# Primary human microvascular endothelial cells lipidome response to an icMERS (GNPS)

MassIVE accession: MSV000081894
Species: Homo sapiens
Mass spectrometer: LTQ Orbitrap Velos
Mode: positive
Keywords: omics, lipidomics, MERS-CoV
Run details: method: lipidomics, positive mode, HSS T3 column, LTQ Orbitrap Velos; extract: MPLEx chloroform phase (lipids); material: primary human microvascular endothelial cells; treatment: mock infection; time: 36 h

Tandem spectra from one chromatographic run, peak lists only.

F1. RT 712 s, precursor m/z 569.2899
560.956; 21
560.187; 100
552.287; 5
551.305; 6
497.880; 5
497.108; 15
486.293; 9
457.271; 4
327.221; 24
325.185; 50
285.107; 46
283.126; 6
265.115; 13
135.050; 26

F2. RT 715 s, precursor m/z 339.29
321.332; 100
303.305; 14
293.237; 9
283.199; 34
275.343; 6
217.160; 18

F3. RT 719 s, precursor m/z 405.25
387.314; 4
375.281; 83
303.191; 100
170.165; 15

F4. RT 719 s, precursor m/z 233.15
215.153; 46
205.219; 23
191.213; 18
189.109; 7
187.179; 7
177.124; 70
175.134; 10
163.127; 100
159.204; 6
149.061; 51
137.132; 6
135.097; 78
123.100; 10
121.163; 6
109.103; 10
107.121; 6

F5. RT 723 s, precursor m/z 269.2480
269.247; 72
233.227; 37
191.180; 50
177.164; 23
165.164; 16
163.149; 44
151.148; 27
149.133; 46
147.081; 19
137.133; 59
135.117; 24
127.112; 33
123.117; 89
121.101; 22
111.117; 30
109.101; 100
97.101; 20
95.086; 35

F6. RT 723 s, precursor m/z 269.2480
251.237; 57
233.253; 100
225.251; 8
213.149; 4
209.234; 4
207.261; 6
193.229; 6
191.205; 15
177.175; 10
165.167; 6
163.141; 13
151.169; 9
137.155; 26
127.119; 35
123.136; 36
109.118; 37
99.110; 5
95.120; 6

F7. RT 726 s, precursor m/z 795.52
321.243; 8
303.232; 4
277.217; 86
259.206; 10
233.191; 49
209.118; 8
193.123; 4
191.107; 8
177.113; 28
175.097; 7
165.091; 21
149.096; 7
147.081; 15
133.086; 100
131.070; 12
121.065; 17

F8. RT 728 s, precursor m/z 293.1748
293.175; 100
237.112; 4
209.117; 3
149.060; 56
123.117; 2
121.028; 4
109.101; 17

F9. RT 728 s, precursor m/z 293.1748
275.212; 81
265.210; 6
257.302; 9
247.167; 7
237.109; 45
235.189; 6
223.150; 4
219.081; 7
209.098; 7
195.198; 5
191.168; 4
181.137; 4
167.147; 9
165.075; 5
151.140; 5
149.080; 57
127.103; 68
109.110; 100

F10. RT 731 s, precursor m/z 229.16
212.144; 24
211.176; 100
207.018; 8
201.202; 97
193.204; 31
185.195; 16
183.166; 22
173.160; 79
167.165; 17
159.209; 12
154.981; 9
150.116; 6
145.041; 10
137.180; 7
135.170; 30
123.106; 15
111.122; 6
109.123; 18

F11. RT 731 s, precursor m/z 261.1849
261.185; 100
243.175; 6
243.139; 2
233.152; 3
217.159; 2
215.143; 2
205.123; 3
203.144; 2
201.128; 3
191.107; 9
187.112; 3
177.091; 12
173.097; 2
163.112; 2
149.097; 2
149.060; 8
139.112; 2
135.081; 4

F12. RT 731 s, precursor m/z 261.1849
243.175; 99
233.237; 7
219.213; 4
217.170; 6
215.204; 4
205.109; 19
203.201; 18
201.243; 7
191.142; 100
189.241; 6
187.197; 10
177.149; 24
175.188; 4
163.145; 8
149.071; 18
139.171; 7
135.164; 11

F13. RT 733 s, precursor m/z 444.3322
427.306; 11
315.180; 100
277.217; 31
271.154; 7
233.190; 18
227.128; 8
209.118; 24
177.112; 9
165.091; 52
147.081; 7
133.086; 55
121.065; 37

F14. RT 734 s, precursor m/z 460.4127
460.413; 100
348.288; 23
347.293; 5
321.277; 11
235.167; 1
209.152; 2
140.144; 23

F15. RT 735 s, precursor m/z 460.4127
443.354; 7
349.329; 5
348.353; 100
347.380; 7
321.313; 30
140.094; 11

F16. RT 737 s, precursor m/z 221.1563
203.172; 100
193.247; 10
179.166; 13
177.164; 32
175.175; 5
165.109; 50
161.174; 7
151.114; 58
149.124; 64
147.111; 8
137.125; 13
135.165; 6
133.176; 13
121.085; 4
81.117; 11

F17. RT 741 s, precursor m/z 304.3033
304.300; 100
212.238; 41
91.054; 26

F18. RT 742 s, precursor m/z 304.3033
287.153; 49
286.260; 86
276.263; 16
262.252; 7
258.214; 10
248.288; 15
246.222; 7
244.257; 13
234.175; 23
230.077; 6
220.238; 8
212.258; 100
187.193; 4
181.148; 6
150.182; 5
149.149; 5
135.152; 6
91.086; 17

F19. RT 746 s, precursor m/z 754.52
737.497; 7
279.223; 20
278.220; 46
277.217; 46
235.197; 8
234.194; 22
233.191; 24
227.201; 24
178.116; 9
177.112; 29
175.097; 8
166.095; 8
165.091; 15
147.081; 10
134.090; 28
133.086; 100
131.070; 12
121.065; 12

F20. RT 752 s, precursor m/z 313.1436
313.141; 5
285.299; 17
284.295; 42
270.279; 8
191.107; 100
163.112; 32
163.075; 7
149.060; 35
149.024; 16
135.081; 50
107.049; 11
91.054; 21

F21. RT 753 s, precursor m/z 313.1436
295.226; 23
285.277; 10
284.280; 16
277.348; 5
257.149; 7
239.065; 16
215.143; 5
205.066; 100
191.122; 61
149.028; 26
135.082; 26
91.077; 32

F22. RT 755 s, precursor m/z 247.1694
247.170; 100
229.159; 27
219.138; 4
201.128; 18
200.120; 6
191.107; 13
187.112; 4
177.091; 12
175.112; 4
173.096; 14
163.112; 22
163.075; 3
159.081; 4
149.096; 5
149.060; 11
135.081; 7
125.096; 5
107.086; 3

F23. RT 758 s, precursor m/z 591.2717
582.981; 15
582.263; 100
574.443; 67
573.435; 85
519.211; 14
461.257; 11
321.269; 4
277.234; 4
235.105; 6

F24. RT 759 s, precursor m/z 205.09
177.168; 16
163.162; 38
149.090; 100
135.094; 88
123.137; 7
109.142; 11

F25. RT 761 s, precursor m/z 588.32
571.297; 100
421.228; 5
327.187; 10
326.184; 14
325.180; 7
287.155; 9
286.153; 12
285.149; 9
136.084; 16
135.081; 31
133.065; 5

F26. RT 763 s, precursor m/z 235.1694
235.170; 100
217.159; 8
207.174; 3
193.123; 4
189.164; 2
179.107; 11
175.112; 3
165.091; 21
161.096; 5
151.076; 16
149.096; 2
149.060; 2
147.081; 4
137.060; 5
135.081; 3
123.044; 3
97.101; 3
95.086; 2

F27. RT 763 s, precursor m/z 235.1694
217.154; 100
207.126; 27
193.170; 29
189.169; 15
179.146; 58
177.206; 8
175.153; 16
165.056; 78
161.123; 18
151.085; 66
149.106; 7
137.087; 22
135.098; 7
123.109; 9
113.043; 8
111.082; 18
97.127; 24
69.083; 14

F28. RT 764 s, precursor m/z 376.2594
359.231; 33
358.370; 100
357.405; 15
340.284; 6
331.337; 7
330.306; 6
319.214; 10
318.226; 22
317.355; 9
302.217; 29
293.157; 58
292.183; 29
291.184; 59
275.205; 19
274.160; 29
260.138; 9
259.280; 17
209.117; 8

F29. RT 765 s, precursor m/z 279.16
261.224; 32
243.216; 9
233.281; 4
223.154; 10
221.158; 4
205.049; 100
149.008; 33

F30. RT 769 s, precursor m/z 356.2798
339.229; 66
338.311; 17
320.334; 6
227.108; 100

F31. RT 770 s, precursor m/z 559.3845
277.216; 100
259.205; 5
233.190; 78
209.118; 13
191.107; 5
177.113; 17
165.091; 47
163.112; 4
149.096; 9
147.081; 23
133.086; 94
121.065; 46

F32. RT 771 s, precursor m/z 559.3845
550.538; 9
541.468; 8
516.431; 16
515.439; 18
514.437; 7
471.355; 20
447.295; 100
403.272; 6
359.211; 8
323.258; 7
321.223; 23
309.228; 6
277.204; 53
255.135; 11
235.128; 9
221.116; 7
177.127; 12
133.075; 12

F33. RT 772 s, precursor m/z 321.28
303.254; 100
285.204; 14
275.150; 10
265.175; 10
263.226; 13
261.242; 8
247.220; 6
243.159; 26
237.215; 6
233.251; 25
219.165; 7
209.130; 12
203.103; 42
179.105; 5
149.092; 8
139.071; 19
123.098; 9
119.080; 28

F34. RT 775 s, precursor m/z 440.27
423.238; 100
422.210; 14
311.046; 12
198.964; 4

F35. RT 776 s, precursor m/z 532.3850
516.361; 15
404.236; 30
403.234; 11
278.220; 68
277.217; 46
234.194; 35
233.190; 26
210.121; 11
209.118; 18
178.115; 11
177.113; 29
166.095; 24
165.091; 41
147.081; 11
134.090; 25
133.086; 100
122.068; 11
121.065; 34

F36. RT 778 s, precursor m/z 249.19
231.193; 95
221.255; 8
203.217; 8
193.141; 30
191.146; 10
189.199; 9
179.165; 27
176.122; 100
175.155; 35
165.125; 26
163.122; 10
161.088; 89
151.120; 18
149.098; 20
137.146; 10
135.090; 20
127.128; 5
109.140; 12

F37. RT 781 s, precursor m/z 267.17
249.223; 25
231.195; 9
211.099; 100
209.177; 7
155.067; 22
99.021; 9

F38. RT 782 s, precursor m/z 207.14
189.195; 100
179.197; 21
165.181; 27
161.187; 15
151.147; 61
149.157; 42
135.141; 9
133.066; 6
121.122; 10
57.068; 12

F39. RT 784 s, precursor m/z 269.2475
269.247; 43
233.227; 42
193.195; 17
191.180; 57
177.164; 21
163.148; 42
151.148; 25
149.133; 41
137.133; 62
135.117; 25
127.112; 37
123.117; 96
121.101; 20
111.117; 30
109.101; 100
107.085; 11
97.101; 18
95.085; 28

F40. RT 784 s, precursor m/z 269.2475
251.256; 27
233.264; 100
225.221; 6
193.194; 5
191.225; 14
177.220; 10
165.178; 6
163.183; 12
151.184; 5
149.194; 6
137.124; 27
127.139; 40
123.138; 36
109.132; 38

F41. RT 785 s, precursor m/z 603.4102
277.217; 58
233.190; 100
209.117; 5
177.128; 7
177.112; 9
165.091; 29
163.112; 7
149.096; 14
147.081; 33
135.081; 6
133.086; 63
121.065; 61
119.049; 4
93.070; 5

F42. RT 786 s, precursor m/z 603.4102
585.441; 9
559.469; 31
515.419; 36
491.300; 100
403.283; 8
321.263; 53
309.285; 11
303.248; 10
299.203; 12
279.260; 11
277.239; 50
265.174; 11
235.158; 7
233.224; 9
221.080; 10
177.126; 19
175.106; 8
133.063; 17

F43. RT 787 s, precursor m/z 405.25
387.318; 5
375.289; 85
303.848; 4
303.204; 100
170.176; 23
169.193; 6

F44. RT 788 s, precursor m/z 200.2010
183.180; 66
182.221; 97
180.974; 17
165.217; 36
158.989; 100
158.000; 58
154.141; 12
144.131; 23
140.122; 71
139.157; 42
129.001; 27
126.004; 14
125.020; 19
114.136; 14
103.126; 11
102.134; 89
99.088; 20
56.948; 11

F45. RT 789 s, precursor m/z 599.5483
599.541; 23
487.416; 100
486.478; 13
460.413; 62
348.273; 6
140.089; 6

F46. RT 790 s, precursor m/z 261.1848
261.185; 100
243.175; 5
233.152; 3
217.160; 2
215.144; 1
205.123; 2
201.128; 2
191.107; 8
189.128; 1
187.112; 2
177.092; 12
175.112; 1
173.097; 2
163.112; 2
149.096; 2
149.060; 6
139.112; 2
135.081; 2

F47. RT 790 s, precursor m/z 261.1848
243.202; 65
233.261; 5
219.242; 4
217.190; 8
215.258; 5
205.170; 18
203.116; 12
201.220; 7
191.116; 100
187.144; 9
177.189; 26
163.151; 9
149.107; 16
139.107; 10
135.110; 9

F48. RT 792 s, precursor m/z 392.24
374.253; 42
363.319; 5
309.148; 7
308.160; 62
307.199; 100
306.247; 34
289.221; 4

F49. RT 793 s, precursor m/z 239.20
239.201; 100
221.191; 18
203.180; 5
193.195; 12
183.138; 7
165.128; 5
163.149; 3
155.107; 6
151.112; 5
141.091; 4
137.133; 9
137.096; 5
127.076; 3
123.117; 10
123.081; 4
113.060; 8
109.101; 9
95.085; 5

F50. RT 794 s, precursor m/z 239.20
221.231; 100
203.223; 14
193.211; 47
183.213; 9
181.154; 8
165.182; 16
155.204; 8
151.128; 8
141.113; 5
137.125; 10
123.121; 12
111.090; 5

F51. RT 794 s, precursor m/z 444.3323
427.305; 12
315.180; 100
277.217; 30
271.155; 5
233.190; 17
227.128; 7
209.118; 25
177.113; 10
165.091; 50
147.081; 7
133.086; 56
121.065; 34

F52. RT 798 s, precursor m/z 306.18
306.182; 100
223.108; 8
222.124; 16
214.245; 1
213.241; 14
212.238; 6
92.057; 4
91.054; 9

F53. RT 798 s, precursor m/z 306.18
289.202; 16
288.254; 58
287.277; 20
271.184; 6
270.288; 6
250.209; 16
246.307; 9
223.120; 100
222.173; 54
212.215; 10
184.122; 41
183.210; 40
180.100; 7
166.093; 7
165.149; 17
149.101; 5
139.080; 8
123.068; 27

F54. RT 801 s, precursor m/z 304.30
287.316; 8
286.341; 19
248.265; 5
234.219; 12
212.265; 100
91.107; 17

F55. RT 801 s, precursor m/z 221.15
203.178; 100
193.188; 10
179.174; 13
177.126; 8
175.132; 10
165.069; 41
163.105; 20
151.172; 15
149.180; 9
137.060; 16
135.172; 8
133.078; 14
125.156; 4
123.165; 14
121.113; 5
111.098; 5
99.134; 12

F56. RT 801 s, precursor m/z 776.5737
177.112; 27
175.097; 4
133.086; 100
131.070; 6
117.091; 16
111.117; 4
97.101; 4

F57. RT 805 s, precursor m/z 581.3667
573.008; 29
572.185; 64
564.352; 52
563.392; 84
562.593; 9
559.943; 7
545.373; 7
535.371; 6
526.155; 15
525.182; 74
523.292; 6
521.321; 9
518.789; 15
505.361; 7
481.892; 20
481.076; 100
195.081; 7
183.981; 6

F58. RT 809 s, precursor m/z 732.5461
177.112; 29
133.086; 100
131.070; 6
117.091; 16

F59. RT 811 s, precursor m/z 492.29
483.860; 45
475.307; 90
474.416; 50
473.437; 11
457.280; 9
447.358; 32
446.695; 8
433.257; 15
405.258; 75
392.725; 8
391.326; 14
380.317; 32
379.291; 100
364.365; 5
363.258; 16
362.246; 8
341.142; 7
209.206; 8

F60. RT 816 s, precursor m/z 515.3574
471.372; 6
427.353; 7
403.253; 100
321.260; 32
315.222; 6
279.182; 4
277.254; 17
209.134; 5
177.110; 8
133.069; 8
